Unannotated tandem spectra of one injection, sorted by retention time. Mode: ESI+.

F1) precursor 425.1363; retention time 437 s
peak_mz	I(rel)
380.271	0.261
379.269	1.000
378.266	0.238
305.099	0.057
263.059	0.043
227.213	0.135
210.185	0.252
185.012	0.049
124.991	0.066
119.049	0.053

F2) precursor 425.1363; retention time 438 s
peak_mz	I(rel)
408.322	0.143
407.278	0.235
406.307	0.056
380.370	0.201
379.394	1.000
378.295	0.372
365.170	0.057
323.275	0.054
216.096	0.067
210.161	0.155

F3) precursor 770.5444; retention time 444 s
peak_mz	I(rel)
753.359	1.000
740.733	0.236
727.365	0.602
716.942	0.235
713.447	0.427
686.612	0.467
594.515	0.227
503.669	0.910
395.341	0.629
377.347	0.305

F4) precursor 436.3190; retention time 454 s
peak_mz	I(rel)
419.393	0.086
418.380	0.094
391.418	0.110
378.380	0.133
377.355	1.000
376.401	0.220

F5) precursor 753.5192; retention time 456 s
peak_mz	I(rel)
378.265	0.581
377.263	1.000
376.260	0.602

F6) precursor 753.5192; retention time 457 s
peak_mz	I(rel)
378.301	0.548
377.320	1.000
376.310	0.567

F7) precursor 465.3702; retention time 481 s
peak_mz	I(rel)
448.263	0.128
447.264	0.177
420.361	0.143
405.232	0.119
380.160	0.068
378.277	1.000
377.363	0.286
376.299	0.443
345.318	0.067
250.185	0.188

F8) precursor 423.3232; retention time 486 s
peak_mz	I(rel)
423.322	0.064
378.265	1.000
377.263	0.198

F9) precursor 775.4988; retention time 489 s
peak_mz	I(rel)
400.247	0.551
399.244	1.000
398.241	0.582

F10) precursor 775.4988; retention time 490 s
peak_mz	I(rel)
400.266	0.566
399.279	1.000
398.261	0.575

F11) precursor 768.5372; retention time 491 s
peak_mz	I(rel)
751.632	0.787
748.078	0.123
746.366	0.203
733.707	0.126
725.207	0.210
683.146	0.177
455.289	0.119
398.325	0.112
393.378	0.657
376.313	1.000

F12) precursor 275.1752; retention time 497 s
peak_mz	I(rel)
257.095	1.000
247.219	0.181
233.270	0.088
229.161	0.139
219.169	0.592
215.187	0.109
191.224	0.082
177.051	0.092
153.042	0.103
149.032	0.133

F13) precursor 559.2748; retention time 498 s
peak_mz	I(rel)
541.325	0.078
501.251	0.471
413.333	0.239
373.246	0.864
227.087	0.162
187.054	1.000
128.981	0.042

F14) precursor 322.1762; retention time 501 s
peak_mz	I(rel)
308.146	0.069
305.297	0.321
304.351	0.819
288.199	0.054
287.292	0.099
277.043	0.275
266.128	1.000
261.088	0.078
216.111	0.087
150.121	0.049

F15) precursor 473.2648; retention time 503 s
peak_mz	I(rel)
456.376	1.000
455.159	0.541
441.445	0.098
437.308	0.140
417.436	0.310
415.494	0.319
413.398	0.293
410.724	0.149
395.292	0.099
217.216	0.110

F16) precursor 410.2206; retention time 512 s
peak_mz	I(rel)
393.225	0.422
392.245	1.000
391.413	0.328
365.260	0.200
364.323	0.118
337.239	0.142
336.321	0.390
327.160	0.596
326.092	0.210
309.209	0.366

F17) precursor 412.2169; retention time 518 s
peak_mz	I(rel)
403.757	0.369
395.368	0.665
394.313	1.000
393.407	0.444
367.237	0.292
338.224	0.383
329.188	0.305
328.287	0.393
327.096	0.339
311.256	0.308

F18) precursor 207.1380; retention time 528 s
peak_mz	I(rel)
189.141	1.000
179.203	0.143
166.140	0.092
165.152	0.087
163.118	0.070
161.092	0.141
151.127	0.142
148.984	0.266
137.122	0.108
135.179	0.193

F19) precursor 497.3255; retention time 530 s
peak_mz	I(rel)
488.744	0.173
480.516	0.828
479.380	0.667
455.262	0.256
441.384	0.607
439.293	0.463
437.396	0.506
410.389	1.000
381.275	0.178
267.236	0.180

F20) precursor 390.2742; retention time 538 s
peak_mz	I(rel)
373.270	0.694
372.280	1.000
345.278	0.221
334.302	0.460
333.291	0.384
316.264	0.143
307.222	0.289
306.180	0.316
293.129	0.276
288.224	0.131

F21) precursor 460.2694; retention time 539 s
peak_mz	I(rel)
443.298	0.514
442.374	0.331
416.201	0.104
415.264	1.000
387.220	0.139
376.186	0.074
375.047	0.077
321.333	0.081
295.220	0.089
255.215	0.788

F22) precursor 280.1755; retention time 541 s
peak_mz	I(rel)
263.132	0.688
207.105	0.276
206.055	0.049
150.947	0.250
144.991	1.000
88.960	0.440

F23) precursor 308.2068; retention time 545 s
peak_mz	I(rel)
290.273	1.000
280.293	0.187
276.989	0.244
263.050	0.113
252.180	0.214
248.177	0.156
225.171	0.136
212.181	0.122
180.188	0.120
173.124	0.194

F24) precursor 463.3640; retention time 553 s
peak_mz	I(rel)
454.698	0.191
446.220	0.438
445.334	0.356
420.456	0.075
417.301	0.122
407.154	0.771
405.448	0.130
403.299	0.165
376.350	1.000
216.094	0.065

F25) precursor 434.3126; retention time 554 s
peak_mz	I(rel)
416.290	0.512
376.258	0.259
350.244	0.498
333.136	0.165
249.159	0.351
227.211	0.243
210.185	1.000
128.954	0.112
119.119	0.069
98.984	0.215

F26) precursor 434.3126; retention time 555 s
peak_mz	I(rel)
417.374	0.170
416.356	1.000
389.276	0.204
388.241	0.044
376.322	0.123
323.014	0.073
321.113	0.054
225.285	0.199
210.152	0.067
208.122	0.045

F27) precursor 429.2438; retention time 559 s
peak_mz	I(rel)
412.217	1.000
371.957	0.072
370.960	0.069
359.028	0.241
341.017	0.215
219.779	0.041
208.953	0.198
149.045	0.091
98.984	0.329

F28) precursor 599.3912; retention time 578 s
peak_mz	I(rel)
581.151	0.101
554.623	0.125
539.372	0.100
499.384	0.564
467.373	0.207
385.354	0.237
302.239	0.197
298.156	1.000
216.028	0.235
184.167	0.549

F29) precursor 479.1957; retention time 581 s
peak_mz	I(rel)
462.385	0.065
461.463	0.112
447.269	0.172
434.373	0.273
424.152	0.109
423.228	1.000
421.359	0.051
419.256	0.069
402.429	0.188
392.344	0.782

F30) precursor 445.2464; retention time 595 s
peak_mz	I(rel)
436.829	0.062
429.130	1.000
428.445	0.175
427.430	0.225
401.286	0.044
400.440	0.063
385.986	0.040
385.216	0.089
371.333	0.049
255.060	0.043

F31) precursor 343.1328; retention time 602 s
peak_mz	I(rel)
326.245	0.045
325.235	0.126
283.210	0.055
240.288	0.078
223.037	1.000
221.068	0.256
104.930	0.474

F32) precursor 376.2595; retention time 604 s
peak_mz	I(rel)
359.400	0.403
358.335	1.000
357.329	0.153
341.378	0.201
331.342	0.339
302.233	0.279
294.245	0.142
293.246	0.869
292.308	0.330
274.230	0.140

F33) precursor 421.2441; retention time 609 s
peak_mz	I(rel)
376.296	1.000
375.302	0.055
337.184	0.116
319.168	0.680

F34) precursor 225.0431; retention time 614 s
peak_mz	I(rel)
209.029	0.149
207.174	0.120
197.096	0.043
184.968	0.042
179.180	0.056
166.957	0.641
165.054	0.048
109.101	0.044
105.033	1.000
95.085	0.050

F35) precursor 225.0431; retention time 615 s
peak_mz	I(rel)
208.978	0.241
207.144	1.000
189.088	0.151
179.195	0.210
167.078	0.154
165.109	0.100
151.049	0.203
105.032	0.434
97.082	0.122
95.068	0.082

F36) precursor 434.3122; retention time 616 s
peak_mz	I(rel)
417.278	0.103
416.388	0.316
402.339	0.166
392.350	0.140
389.209	0.192
376.234	0.192
373.930	0.085
371.236	0.110
350.297	1.000
322.971	0.172

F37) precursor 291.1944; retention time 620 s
peak_mz	I(rel)
273.235	1.000
272.140	0.052
263.250	0.097
235.252	0.137
233.235	0.076
231.189	0.082
207.186	0.077
169.141	0.087
163.150	0.110
151.029	0.162

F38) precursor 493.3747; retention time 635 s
peak_mz	I(rel)
484.334	0.125
476.398	0.479
475.333	0.397
448.396	0.620
433.140	0.186
418.954	0.137
394.338	0.113
392.283	1.000
374.333	0.211
102.093	0.502

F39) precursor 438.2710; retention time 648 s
peak_mz	I(rel)
393.257	1.000
392.251	0.097
375.247	0.562
374.237	0.061
338.234	0.096
309.200	0.675
308.197	0.321
291.193	0.068
128.953	0.043

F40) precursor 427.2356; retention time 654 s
peak_mz	I(rel)
409.413	0.367
369.148	0.093
367.312	0.183
341.222	0.097
315.288	0.270
287.321	0.359
269.207	1.000
185.221	0.105
140.137	0.143
128.966	0.276

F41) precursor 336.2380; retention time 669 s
peak_mz	I(rel)
319.348	0.115
318.254	0.453
301.009	0.076
292.238	0.047
291.188	1.000
290.178	0.071
277.184	0.047
264.115	0.043
245.258	0.070
235.163	0.118

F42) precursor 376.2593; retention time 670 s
peak_mz	I(rel)
359.300	0.105
358.353	1.000
340.231	0.101
331.967	0.092
331.307	0.280
320.086	0.131
306.122	0.170
302.274	0.180
293.281	0.369
292.309	0.082

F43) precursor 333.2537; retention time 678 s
peak_mz	I(rel)
315.253	1.000
277.247	0.127
259.185	0.105
255.265	0.163
250.264	0.091
249.234	0.098
219.125	0.173
211.175	0.214
202.216	0.188
151.137	0.092

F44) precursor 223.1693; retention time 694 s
peak_mz	I(rel)
209.018	0.113
207.057	0.473
205.118	1.000
195.059	0.220
177.124	0.199
167.139	0.450
165.185	0.139
153.071	0.218
138.998	0.185
109.148	0.115

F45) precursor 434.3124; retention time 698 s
peak_mz	I(rel)
425.651	0.228
425.013	0.206
417.387	0.445
416.387	0.868
403.308	1.000
376.398	0.562
371.351	0.420
323.021	0.542
322.163	0.446
320.966	0.417

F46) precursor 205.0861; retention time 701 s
peak_mz	I(rel)
203.253	0.047
187.229	0.578
164.206	0.346
163.200	0.713
149.036	1.000
135.085	0.630

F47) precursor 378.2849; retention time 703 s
peak_mz	I(rel)
361.292	0.836
360.272	1.000
350.303	0.164
333.273	0.262
332.140	0.129
323.053	0.199
318.261	0.210
315.187	0.112
264.220	0.122
149.034	0.129

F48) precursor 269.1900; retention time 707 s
peak_mz	I(rel)
251.221	1.000
241.180	0.123
233.246	0.269
227.173	0.189
213.065	0.092
209.133	0.079
205.227	0.110
199.063	0.073
195.088	0.108
123.087	0.087

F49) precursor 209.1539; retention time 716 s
peak_mz	I(rel)
193.144	0.085
191.156	1.000
189.146	0.068
163.152	0.117
151.080	0.113
149.089	0.201
135.129	0.102
127.165	0.110
121.124	0.055
95.112	0.085

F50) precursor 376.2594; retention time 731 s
peak_mz	I(rel)
359.241	0.724
358.386	1.000
344.400	0.156
334.227	0.173
306.299	0.597
302.094	0.322
293.190	0.624
292.295	0.855
290.061	0.277
220.235	0.394

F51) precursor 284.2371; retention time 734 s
peak_mz	I(rel)
284.238	0.299
267.213	0.455
266.318	0.999
256.191	1.000
243.098	0.143
242.233	0.206
239.192	0.409
228.254	0.255
224.148	0.181
223.100	0.131

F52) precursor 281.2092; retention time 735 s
peak_mz	I(rel)
263.299	1.000
245.257	0.384
235.258	0.145
225.226	0.110
221.174	0.119
205.158	0.075
179.175	0.076
169.144	0.073
123.090	0.128
97.023	0.093

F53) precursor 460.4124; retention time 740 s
peak_mz	I(rel)
451.670	0.047
443.236	0.145
404.337	0.076
349.330	0.148
348.306	1.000
321.290	0.350
140.051	0.087

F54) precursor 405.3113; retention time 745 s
peak_mz	I(rel)
397.129	0.051
387.378	0.283
363.069	0.044
348.342	0.063
279.266	0.042
171.124	0.078
170.110	1.000
169.148	0.359
155.198	0.048
151.118	0.061

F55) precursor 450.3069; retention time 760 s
peak_mz	I(rel)
433.357	0.210
432.286	0.347
414.305	0.067
405.348	0.058
394.216	0.093
393.250	0.089
392.263	1.000
391.041	0.107
389.381	0.050
291.169	0.044

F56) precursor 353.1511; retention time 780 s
peak_mz	I(rel)
336.406	0.245
335.348	1.000
317.341	0.100
307.293	0.126
295.274	0.342
293.295	0.180
279.250	0.241
265.125	0.119
209.128	0.096
140.138	0.128

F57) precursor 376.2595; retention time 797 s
peak_mz	I(rel)
359.259	0.774
358.333	1.000
334.380	0.255
316.270	0.182
302.325	0.214
294.232	0.178
293.298	0.442
292.212	0.313
289.301	0.175
274.214	0.163

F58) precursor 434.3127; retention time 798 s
peak_mz	I(rel)
425.807	0.297
417.353	0.851
416.315	1.000
378.317	0.246
376.377	0.426
375.144	0.228
374.219	0.349
349.338	0.216
323.076	0.567
171.127	0.181

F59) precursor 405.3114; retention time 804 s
peak_mz	I(rel)
405.311	0.575
170.141	1.000
169.134	0.222
155.118	0.053

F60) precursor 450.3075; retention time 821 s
peak_mz	I(rel)
433.386	0.102
394.220	0.166
392.281	1.000
391.390	0.121
309.311	0.042

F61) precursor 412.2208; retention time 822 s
peak_mz	I(rel)
395.410	0.070
394.356	0.072
369.292	0.180
357.208	0.059
356.223	1.000
355.218	0.313
313.234	0.090

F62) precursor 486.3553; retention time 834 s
peak_mz	I(rel)
469.287	1.000
468.526	0.165
439.463	0.083
425.663	0.050
401.349	0.043
399.324	0.281
116.047	0.059

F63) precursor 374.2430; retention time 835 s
peak_mz	I(rel)
357.346	1.000
356.307	0.906
347.009	0.232
339.217	0.293
329.306	0.256
328.086	0.330
318.239	0.560
313.142	0.241
311.291	0.254
293.291	0.266

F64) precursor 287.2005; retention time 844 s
peak_mz	I(rel)
269.217	1.000
259.303	0.080
231.177	0.171
229.167	0.091
227.277	0.095
217.181	0.052
213.065	0.055
203.239	0.060
177.106	0.055
149.107	0.090

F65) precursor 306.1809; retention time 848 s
peak_mz	I(rel)
289.225	0.214
288.318	0.733
260.157	0.267
246.301	0.308
223.136	1.000
222.209	0.650
204.228	0.126
184.223	0.612
183.097	0.375
180.230	0.141

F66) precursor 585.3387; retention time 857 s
peak_mz	I(rel)
568.488	0.072
567.443	0.040
538.521	0.087
453.339	0.081
371.267	1.000
298.201	0.106
216.091	0.701
158.976	0.058

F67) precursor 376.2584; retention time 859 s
peak_mz	I(rel)
359.207	0.219
358.305	1.000
349.408	0.047
348.183	0.081
333.183	0.046
331.203	0.055
320.306	0.046
302.228	0.058
293.149	0.071
123.117	0.049

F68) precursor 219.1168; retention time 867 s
peak_mz	I(rel)
191.227	0.206
177.213	0.211
163.093	0.204
159.012	0.198
145.120	0.204
141.042	0.678
135.048	0.548
111.117	0.083
99.040	0.082
91.101	1.000

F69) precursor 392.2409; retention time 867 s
peak_mz	I(rel)
392.245	0.686
374.243	0.250
308.188	1.000
307.184	0.822
306.181	0.244
290.182	0.080

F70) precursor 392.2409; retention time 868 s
peak_mz	I(rel)
374.296	1.000
309.201	0.057
308.221	0.447
307.219	0.236
306.227	0.064
290.201	0.121
289.219	0.043

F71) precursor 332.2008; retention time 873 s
peak_mz	I(rel)
315.379	0.426
314.245	1.000
297.205	0.268
288.234	0.093
287.245	0.172
269.268	0.129
255.150	0.131
219.081	0.244
150.076	0.083
123.092	0.110

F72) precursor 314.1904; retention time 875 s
peak_mz	I(rel)
296.294	0.515
255.890	1.000
202.921	0.248
150.064	0.115
128.953	0.110
112.093	0.075
94.104	0.084
91.054	0.098

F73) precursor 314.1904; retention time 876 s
peak_mz	I(rel)
297.197	1.000
296.284	0.367
254.203	0.048
219.188	0.238

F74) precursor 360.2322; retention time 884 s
peak_mz	I(rel)
351.855	0.190
343.303	0.877
342.331	1.000
330.713	0.180
328.252	0.358
318.774	0.190
287.303	0.250
260.191	0.245
209.091	0.307
147.084	0.225

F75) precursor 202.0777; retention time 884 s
peak_mz	I(rel)
202.078	1.000
184.206	0.009
142.159	0.118

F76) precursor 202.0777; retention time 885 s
peak_mz	I(rel)
189.016	0.073
184.097	1.000
177.011	0.198
160.953	0.048
160.008	0.077
159.164	0.061
142.092	0.672
140.993	0.214
113.915	0.096

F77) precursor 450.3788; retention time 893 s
peak_mz	I(rel)
433.316	1.000
361.280	0.049
289.159	0.207
217.157	0.043
145.063	0.125

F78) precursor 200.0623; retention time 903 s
peak_mz	I(rel)
200.237	0.084
200.201	0.184
200.160	0.015
200.135	0.008
200.101	0.013
200.062	1.000
199.178	0.010
199.148	0.019
199.112	0.015
199.054	0.021

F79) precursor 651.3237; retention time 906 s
peak_mz	I(rel)
645.129	0.308
642.954	0.391
635.174	0.193
633.407	1.000
593.389	0.777
591.283	0.323
588.073	0.301
577.552	0.362
566.903	0.297
521.396	0.263

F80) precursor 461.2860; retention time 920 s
peak_mz	I(rel)
397.029	0.356
372.326	0.354
348.286	1.000
308.219	0.288
210.101	0.323
173.043	0.452
157.949	0.343
140.143	0.739
139.149	0.394
124.071	0.313

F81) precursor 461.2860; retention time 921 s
peak_mz	I(rel)
444.291	0.206
443.315	1.000
416.991	0.131
415.211	0.123
403.134	0.228
401.230	0.517
349.379	0.373
348.267	0.982
321.237	0.134
141.139	0.123

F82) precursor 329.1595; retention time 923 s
peak_mz	I(rel)
312.205	0.118
311.200	0.114
268.263	1.000
245.118	0.145
242.127	0.090
226.886	0.255
209.096	0.237
187.112	0.258
174.992	0.128
98.984	0.878

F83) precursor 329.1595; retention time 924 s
peak_mz	I(rel)
312.248	0.077
311.344	0.273
287.286	0.074
273.075	1.000
269.182	0.319
252.940	0.255
251.045	0.180
217.072	0.137
213.086	0.262
157.057	0.060

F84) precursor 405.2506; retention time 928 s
peak_mz	I(rel)
375.251	0.614
321.192	0.101
303.181	1.000
291.194	0.229

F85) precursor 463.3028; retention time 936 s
peak_mz	I(rel)
463.302	1.000
444.067	0.098
303.182	0.314
302.208	0.099
273.865	0.112
196.954	0.095
138.992	0.114
133.086	0.165
128.953	0.165
91.013	0.108

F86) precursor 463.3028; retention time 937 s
peak_mz	I(rel)
455.509	0.261
454.873	0.910
446.327	0.328
445.379	0.418
419.422	0.065
405.359	1.000
403.305	0.099
400.467	0.069
376.380	0.143
305.351	0.062

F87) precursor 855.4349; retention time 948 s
peak_mz	I(rel)
847.579	0.787
846.969	0.767
838.737	0.134
837.306	0.122
765.675	1.000
672.673	0.291
579.507	0.444
559.500	0.238
486.390	0.296
373.174	0.144

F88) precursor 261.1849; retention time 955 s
peak_mz	I(rel)
243.172	1.000
219.235	0.071
217.096	0.076
205.156	0.275
201.137	0.074
191.145	0.250
177.060	0.804
175.174	0.126
149.119	0.314
135.163	0.192

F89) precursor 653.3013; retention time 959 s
peak_mz	I(rel)
636.570	0.040
635.343	0.149
598.370	0.054
597.352	1.000
579.464	0.107
551.337	0.050
541.332	0.160
515.703	0.052

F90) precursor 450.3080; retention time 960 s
peak_mz	I(rel)
433.378	0.163
432.391	0.258
405.357	1.000
404.452	0.179
390.317	0.061
331.259	0.048

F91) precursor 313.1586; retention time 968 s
peak_mz	I(rel)
295.100	1.000
285.312	0.058
284.285	0.112
271.234	0.047
267.308	0.051
257.224	0.132
235.175	0.293
217.099	0.688
149.054	0.069
91.079	0.210

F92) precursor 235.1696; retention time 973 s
peak_mz	I(rel)
218.161	0.209
217.249	1.000
179.142	0.232
177.199	0.214
165.166	0.286
163.161	0.158
151.151	0.246
123.066	0.173
118.096	0.555
113.043	0.150

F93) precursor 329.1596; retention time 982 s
peak_mz	I(rel)
312.209	0.045
311.196	0.070
269.190	0.297
268.264	0.798
226.886	0.123
209.096	0.081
187.112	1.000
176.989	0.102
174.993	0.139
98.984	0.538

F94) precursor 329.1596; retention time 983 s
peak_mz	I(rel)
312.324	0.439
311.281	0.557
273.194	0.376
269.181	0.653
268.268	1.000
252.919	0.828
251.065	0.550
213.053	0.163
187.118	0.769
177.007	0.155

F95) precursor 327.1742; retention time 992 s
peak_mz	I(rel)
309.231	0.518
267.171	0.151
251.030	0.498
249.165	0.100
231.260	0.091
225.219	0.109
207.127	1.000
205.244	0.116
175.074	0.064
169.114	0.661

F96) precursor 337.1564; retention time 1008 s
peak_mz	I(rel)
337.155	1.000
331.190	0.014
319.262	0.042
223.199	0.015
191.178	0.018
187.196	0.016
171.024	0.020
123.118	0.027
111.096	0.016
109.102	0.022

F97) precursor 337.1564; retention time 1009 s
peak_mz	I(rel)
337.160	0.194
319.345	1.000
295.314	0.118
279.274	0.047
277.292	0.126
249.243	0.081
235.255	0.045
215.121	0.050
181.226	0.075
177.192	0.046

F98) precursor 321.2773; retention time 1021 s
peak_mz	I(rel)
304.267	0.135
303.354	1.000
279.305	0.092
275.316	0.139
261.238	0.092
219.211	0.104
209.221	0.567
179.187	0.119
123.035	0.155
109.102	0.101

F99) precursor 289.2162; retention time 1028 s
peak_mz	I(rel)
271.246	1.000
253.276	0.098
247.296	0.042
243.225	0.146
233.197	0.053
229.272	0.066
215.214	0.059
167.135	0.131
165.134	0.073
149.138	0.044

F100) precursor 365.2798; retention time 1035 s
peak_mz	I(rel)
348.237	0.123
347.290	1.000
323.280	0.103
319.357	0.079
307.334	0.161
305.156	0.076
294.352	0.062
283.286	0.070
243.228	0.130
123.078	0.087

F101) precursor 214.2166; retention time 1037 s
peak_mz	I(rel)
196.218	0.329
186.182	0.410
158.149	1.000
154.150	0.242
129.136	0.135
114.008	0.087
100.032	0.278
99.103	0.097
96.060	0.097
88.061	0.132

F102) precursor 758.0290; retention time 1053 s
peak_mz	I(rel)
741.043	0.280
695.217	0.233
676.287	0.194
673.654	0.319
657.464	0.261
525.300	0.238
503.220	0.896
339.975	0.464
281.037	0.882
184.060	1.000

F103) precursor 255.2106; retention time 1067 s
peak_mz	I(rel)
237.235	0.460
227.200	0.127
213.161	0.264
199.145	1.000
195.124	0.144
185.129	0.216
171.100	0.184
159.129	0.131
145.063	0.312
131.026	0.170

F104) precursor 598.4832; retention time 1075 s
peak_mz	I(rel)
581.646	1.000
580.658	0.751
557.449	0.302
553.528	0.370
540.485	0.396
513.412	0.305
487.539	0.718
460.535	0.746
291.234	0.482
184.042	0.552

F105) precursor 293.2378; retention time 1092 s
peak_mz	I(rel)
275.215	1.000
273.186	0.072
257.253	0.201
255.190	0.050
247.279	0.103
235.270	0.041
149.014	0.044
147.060	0.050

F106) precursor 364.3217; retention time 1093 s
peak_mz	I(rel)
347.394	0.133
346.386	0.203
319.385	1.000
308.068	0.845
258.318	0.311
196.058	0.630
195.118	0.734
177.984	0.188
133.001	0.164
89.004	0.278

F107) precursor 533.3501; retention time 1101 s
peak_mz	I(rel)
527.534	0.200
524.963	0.430
516.463	0.365
515.532	1.000
488.466	0.172
487.675	0.229
475.476	0.184
473.375	0.727
457.370	0.175
413.326	0.295

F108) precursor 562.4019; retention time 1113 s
peak_mz	I(rel)
553.891	0.501
551.803	0.712
545.402	0.916
544.285	1.000
527.474	0.377
504.355	0.362
503.104	0.304
499.574	0.367
477.215	0.341
454.768	0.388

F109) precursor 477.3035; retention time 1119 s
peak_mz	I(rel)
421.243	0.100
420.236	0.080
365.178	0.734
364.176	0.389
309.116	0.137
308.112	0.132
185.186	0.073
175.868	0.074
128.954	0.136
102.127	1.000

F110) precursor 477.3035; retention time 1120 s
peak_mz	I(rel)
460.418	0.082
459.395	0.180
431.434	0.052
421.301	1.000
420.358	0.292
419.393	0.092
417.305	0.073
365.292	0.092
364.271	0.068

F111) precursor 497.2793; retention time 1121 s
peak_mz	I(rel)
497.279	0.211
442.218	0.421
441.210	0.132
439.896	0.084
273.175	0.081
186.077	0.356
185.076	0.565
184.073	1.000
143.822	0.083
142.008	0.080

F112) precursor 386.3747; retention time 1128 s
peak_mz	I(rel)
345.405	0.186
328.320	0.805
283.263	1.000
244.238	0.172
198.130	0.156
128.953	0.298
120.160	0.179

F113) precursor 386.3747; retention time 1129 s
peak_mz	I(rel)
369.311	0.132
368.330	0.147
341.245	0.084
328.326	1.000
327.212	0.060
326.267	0.045

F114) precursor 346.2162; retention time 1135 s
peak_mz	I(rel)
329.298	0.121
314.318	0.055
311.212	0.946
310.363	0.060
258.326	0.079
233.194	0.099
216.269	0.069
207.990	0.121
207.109	1.000
204.256	0.062

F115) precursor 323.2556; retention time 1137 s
peak_mz	I(rel)
306.277	0.101
305.257	1.000
277.302	0.137
265.307	0.110
245.226	0.093
239.252	0.067
235.256	0.085
219.257	0.092
123.122	0.189
97.002	0.075

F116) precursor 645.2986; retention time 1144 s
peak_mz	I(rel)
645.297	0.195
465.234	1.000
286.990	0.460

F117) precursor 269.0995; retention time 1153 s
peak_mz	I(rel)
251.257	1.000
237.242	0.079
233.252	0.730
227.133	0.066
187.093	0.073
149.168	0.138
137.112	0.113
123.079	0.116
111.112	0.084
109.115	0.109

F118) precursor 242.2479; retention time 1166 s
peak_mz	I(rel)
225.182	0.440
224.175	1.000
215.093	0.057
210.254	0.058
206.167	0.079
200.056	0.177
182.073	0.072
178.095	0.092
156.011	0.092
130.040	0.080

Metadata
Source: Homo sapiens
Instrument: LTQ Orbitrap Velos
Study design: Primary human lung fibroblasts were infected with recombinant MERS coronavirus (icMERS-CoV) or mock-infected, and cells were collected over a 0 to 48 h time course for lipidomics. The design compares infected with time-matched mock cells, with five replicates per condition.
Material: primary lung fibroblasts
Treatment: mock infection (no virus)
Method: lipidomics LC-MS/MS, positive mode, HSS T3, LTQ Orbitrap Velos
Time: 36 h
Project: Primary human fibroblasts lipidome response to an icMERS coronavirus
